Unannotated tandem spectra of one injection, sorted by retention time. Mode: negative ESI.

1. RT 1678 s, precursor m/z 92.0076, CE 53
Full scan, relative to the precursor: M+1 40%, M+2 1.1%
BEGIN PEAKS
51.108 <951>
56.542 <867>
66.719 <917>
66.820 <971>
70.747 <943>
75.411 <999>
END PEAKS

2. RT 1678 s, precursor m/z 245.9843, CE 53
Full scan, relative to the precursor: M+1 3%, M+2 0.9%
BEGIN PEAKS
61.988 <999>
END PEAKS

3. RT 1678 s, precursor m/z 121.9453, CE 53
BEGIN PEAKS
61.988 <999>
END PEAKS

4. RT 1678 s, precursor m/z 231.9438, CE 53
BEGIN PEAKS
61.988 <999>
91.990 <42>
99.927 <139>
END PEAKS

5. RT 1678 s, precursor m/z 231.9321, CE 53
BEGIN PEAKS
61.988 <999>
91.994 <50>
99.927 <109>
END PEAKS

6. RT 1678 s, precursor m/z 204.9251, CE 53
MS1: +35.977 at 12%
BEGIN PEAKS
61.988 <999>
91.990 <47>
132.335 <54>
END PEAKS

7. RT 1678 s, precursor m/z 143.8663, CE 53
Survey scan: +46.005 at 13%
BEGIN PEAKS
65.219 <904>
77.735 <999>
79.157 <869>
87.112 <982>
134.059 <976>
END PEAKS

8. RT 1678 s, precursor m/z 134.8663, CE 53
BEGIN PEAKS
58.978 <105>
65.015 <426>
92.026 <914>
134.867 <999>
END PEAKS

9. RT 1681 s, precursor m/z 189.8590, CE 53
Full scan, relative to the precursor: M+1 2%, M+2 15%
BEGIN PEAKS
61.988 <999>
143.867 <537>
161.877 <357>
189.859 <51>
END PEAKS

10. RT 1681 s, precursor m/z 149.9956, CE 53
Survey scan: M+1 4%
BEGIN PEAKS
52.762 <213>
74.498 <280>
106.006 <679>
149.996 <999>
END PEAKS

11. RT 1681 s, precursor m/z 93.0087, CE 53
BEGIN PEAKS
65.015 <394>
65.999 <263>
93.010 <999>
END PEAKS

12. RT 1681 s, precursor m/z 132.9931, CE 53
BEGIN PEAKS
68.996 <999>
71.014 <237>
112.987 <146>
115.005 <280>
END PEAKS

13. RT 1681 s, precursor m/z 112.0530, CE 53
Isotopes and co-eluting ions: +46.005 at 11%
BEGIN PEAKS
82.962 <164>
91.989 <260>
91.994 <187>
112.053 <999>
END PEAKS

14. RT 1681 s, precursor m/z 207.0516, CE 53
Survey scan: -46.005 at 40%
BEGIN PEAKS
61.988 <999>
83.522 <138>
86.277 <118>
88.528 <156>
90.905 <138>
104.136 <139>
129.548 <120>
154.377 <160>
END PEAKS

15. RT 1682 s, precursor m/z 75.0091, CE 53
BEGIN PEAKS
51.712 <99>
67.089 <101>
67.276 <109>
75.009 <999>
END PEAKS

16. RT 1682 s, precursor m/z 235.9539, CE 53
BEGIN PEAKS
61.988 <999>
91.992 <91>
124.121 <44>
168.835 <44>
195.128 <47>
END PEAKS

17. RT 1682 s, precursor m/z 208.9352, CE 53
BEGIN PEAKS
62.050 <704>
67.024 <780>
91.994 <999>
203.161 <831>
END PEAKS

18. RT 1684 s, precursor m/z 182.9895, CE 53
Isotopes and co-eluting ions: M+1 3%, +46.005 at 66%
BEGIN PEAKS
68.996 <999>
112.987 <264>
END PEAKS

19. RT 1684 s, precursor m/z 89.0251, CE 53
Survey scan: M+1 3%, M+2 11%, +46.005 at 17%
BEGIN PEAKS
50.969 <31>
89.025 <999>
END PEAKS

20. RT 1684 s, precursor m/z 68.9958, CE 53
BEGIN PEAKS
68.907 <372>
69.010 <999>
69.272 <332>
END PEAKS

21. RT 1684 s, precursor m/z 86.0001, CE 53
BEGIN PEAKS
53.732 <64>
53.816 <59>
63.804 <75>
69.320 <71>
86.000 <999>
END PEAKS

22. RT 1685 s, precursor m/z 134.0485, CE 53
BEGIN PEAKS
52.993 <159>
91.963 <201>
92.026 <263>
96.874 <192>
107.038 <597>
134.049 <999>
END PEAKS

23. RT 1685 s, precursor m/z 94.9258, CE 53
BEGIN PEAKS
55.622 <766>
65.433 <789>
73.276 <840>
89.346 <929>
94.926 <999>
END PEAKS

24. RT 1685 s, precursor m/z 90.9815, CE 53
BEGIN PEAKS
52.205 <914>
57.526 <924>
63.709 <875>
84.193 <999>
86.063 <992>
END PEAKS

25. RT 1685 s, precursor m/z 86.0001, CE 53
BEGIN PEAKS
50.976 <999>
END PEAKS

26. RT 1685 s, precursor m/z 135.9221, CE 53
BEGIN PEAKS
61.988 <999>
79.921 <94>
91.992 <113>
112.884 <87>
123.118 <93>
END PEAKS

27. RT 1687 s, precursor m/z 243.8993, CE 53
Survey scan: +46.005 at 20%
BEGIN PEAKS
61.988 <999>
91.992 <46>
END PEAKS

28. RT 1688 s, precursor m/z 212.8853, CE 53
BEGIN PEAKS
59.031 <126>
61.988 <806>
104.995 <137>
120.900 <999>
184.904 <331>
200.133 <129>
END PEAKS

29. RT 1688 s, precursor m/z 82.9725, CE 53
BEGIN PEAKS
56.062 <822>
56.485 <924>
57.733 <904>
71.828 <845>
74.761 <999>
END PEAKS

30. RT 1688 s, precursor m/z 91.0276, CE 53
BEGIN PEAKS
54.192 <999>
END PEAKS

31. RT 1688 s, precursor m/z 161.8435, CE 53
BEGIN PEAKS
91.989 <231>
119.961 <202>
143.867 <999>
161.844 <216>
END PEAKS

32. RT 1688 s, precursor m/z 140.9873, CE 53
BEGIN PEAKS
58.493 <877>
69.132 <825>
69.138 <734>
69.807 <784>
71.089 <758>
91.992 <927>
108.339 <999>
111.255 <765>
113.799 <883>
128.234 <940>
END PEAKS

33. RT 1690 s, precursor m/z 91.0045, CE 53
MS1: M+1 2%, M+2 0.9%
BEGIN PEAKS
53.620 <674>
57.143 <745>
65.044 <751>
70.172 <804>
74.282 <939>
79.509 <745>
80.389 <936>
85.288 <874>
86.731 <999>
END PEAKS

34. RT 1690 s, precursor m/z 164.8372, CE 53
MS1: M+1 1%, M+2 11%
BEGIN PEAKS
61.988 <91>
68.986 <70>
153.820 <65>
164.837 <999>
END PEAKS

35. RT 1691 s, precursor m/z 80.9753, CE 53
BEGIN PEAKS
58.075 <934>
67.484 <999>
74.079 <983>
74.800 <857>
END PEAKS

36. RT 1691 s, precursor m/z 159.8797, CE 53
BEGIN PEAKS
54.900 <100>
61.988 <617>
69.988 <103>
91.990 <130>
141.869 <999>
159.880 <615>
END PEAKS

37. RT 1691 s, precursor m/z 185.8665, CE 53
BEGIN PEAKS
57.976 <80>
61.988 <999>
91.992 <98>
139.874 <584>
157.884 <368>
END PEAKS

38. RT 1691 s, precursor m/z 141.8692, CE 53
BEGIN PEAKS
91.989 <999>
91.994 <693>
95.113 <591>
99.927 <965>
141.870 <723>
END PEAKS

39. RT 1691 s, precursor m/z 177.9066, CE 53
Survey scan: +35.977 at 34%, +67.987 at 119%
BEGIN PEAKS
51.013 <103>
58.055 <98>
61.988 <999>
91.989 <241>
91.994 <152>
END PEAKS

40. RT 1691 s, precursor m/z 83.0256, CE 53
BEGIN PEAKS
65.948 <161>
83.026 <999>
END PEAKS

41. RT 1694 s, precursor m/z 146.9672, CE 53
BEGIN PEAKS
61.988 <999>
END PEAKS

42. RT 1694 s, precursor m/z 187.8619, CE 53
BEGIN PEAKS
61.988 <999>
141.869 <662>
159.880 <475>
187.862 <78>
END PEAKS

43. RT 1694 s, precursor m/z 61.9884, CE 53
BEGIN PEAKS
61.988 <999>
END PEAKS

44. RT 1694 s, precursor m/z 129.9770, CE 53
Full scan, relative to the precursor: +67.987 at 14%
BEGIN PEAKS
61.988 <999>
91.991 <57>
END PEAKS

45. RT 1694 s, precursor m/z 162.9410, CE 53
BEGIN PEAKS
61.988 <999>
91.989 <41>
145.986 <44>
END PEAKS

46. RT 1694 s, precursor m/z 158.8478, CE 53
BEGIN PEAKS
87.044 <203>
91.991 <313>
98.987 <224>
131.139 <228>
137.957 <248>
158.848 <999>
END PEAKS

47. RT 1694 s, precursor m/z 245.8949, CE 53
BEGIN PEAKS
61.988 <999>
END PEAKS

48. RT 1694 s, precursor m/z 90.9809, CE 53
BEGIN PEAKS
52.445 <794>
63.373 <870>
68.186 <881>
80.916 <999>
END PEAKS

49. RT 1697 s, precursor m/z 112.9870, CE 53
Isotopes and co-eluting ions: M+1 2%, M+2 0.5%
BEGIN PEAKS
68.996 <999>
112.987 <44>
END PEAKS

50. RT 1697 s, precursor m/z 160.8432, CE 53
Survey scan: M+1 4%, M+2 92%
BEGIN PEAKS
56.031 <14>
56.066 <13>
70.936 <14>
91.990 <26>
160.843 <999>
END PEAKS

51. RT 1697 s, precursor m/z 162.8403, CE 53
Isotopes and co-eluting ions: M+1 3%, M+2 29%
BEGIN PEAKS
61.988 <496>
114.387 <21>
162.841 <999>
END PEAKS

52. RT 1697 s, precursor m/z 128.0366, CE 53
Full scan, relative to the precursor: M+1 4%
BEGIN PEAKS
60.057 <84>
91.991 <245>
95.014 <100>
128.037 <999>
END PEAKS

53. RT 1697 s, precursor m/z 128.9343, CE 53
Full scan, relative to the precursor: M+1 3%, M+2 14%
BEGIN PEAKS
60.372 <144>
83.484 <166>
84.944 <999>
93.357 <170>
95.395 <204>
104.542 <181>
END PEAKS

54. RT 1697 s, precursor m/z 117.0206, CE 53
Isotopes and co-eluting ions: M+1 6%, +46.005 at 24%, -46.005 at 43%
BEGIN PEAKS
73.030 <999>
91.990 <226>
99.010 <145>
99.927 <829>
117.021 <375>
END PEAKS

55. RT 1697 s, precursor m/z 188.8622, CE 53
BEGIN PEAKS
61.988 <999>
66.045 <90>
91.952 <94>
137.011 <98>
142.870 <290>
END PEAKS

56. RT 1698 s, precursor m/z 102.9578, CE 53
BEGIN PEAKS
54.206 <355>
61.988 <999>
91.989 <387>
91.993 <502>
END PEAKS

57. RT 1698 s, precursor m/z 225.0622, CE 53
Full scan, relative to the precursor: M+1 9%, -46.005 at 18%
BEGIN PEAKS
61.989 <999>
91.989 <680>
91.994 <525>
104.929 <642>
124.892 <504>
203.975 <454>
END PEAKS

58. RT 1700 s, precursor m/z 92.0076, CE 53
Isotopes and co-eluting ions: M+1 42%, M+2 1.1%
BEGIN PEAKS
64.774 <999>
84.684 <903>
88.379 <921>
END PEAKS

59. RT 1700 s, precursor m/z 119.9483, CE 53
BEGIN PEAKS
61.988 <999>
END PEAKS

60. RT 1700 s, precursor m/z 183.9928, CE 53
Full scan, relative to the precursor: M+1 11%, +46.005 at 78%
BEGIN PEAKS
57.976 <88>
68.996 <999>
69.999 <406>
91.990 <57>
112.987 <69>
113.990 <208>
END PEAKS

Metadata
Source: Mus musculus
Mass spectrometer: Thermo Q Exactive Orbitrap
Preparation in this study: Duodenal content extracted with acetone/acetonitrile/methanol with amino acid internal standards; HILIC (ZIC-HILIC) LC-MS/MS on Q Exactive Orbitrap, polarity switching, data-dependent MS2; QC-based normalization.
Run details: material: duodenum intestinal content; time: 4 h after injection; treatment: vehicle (saline); sample source: Intestinal content; chromatography: HILIC; Merck SeQuant ZIC-HILIC (150 x 2.1 mm, 5 µm)
Study: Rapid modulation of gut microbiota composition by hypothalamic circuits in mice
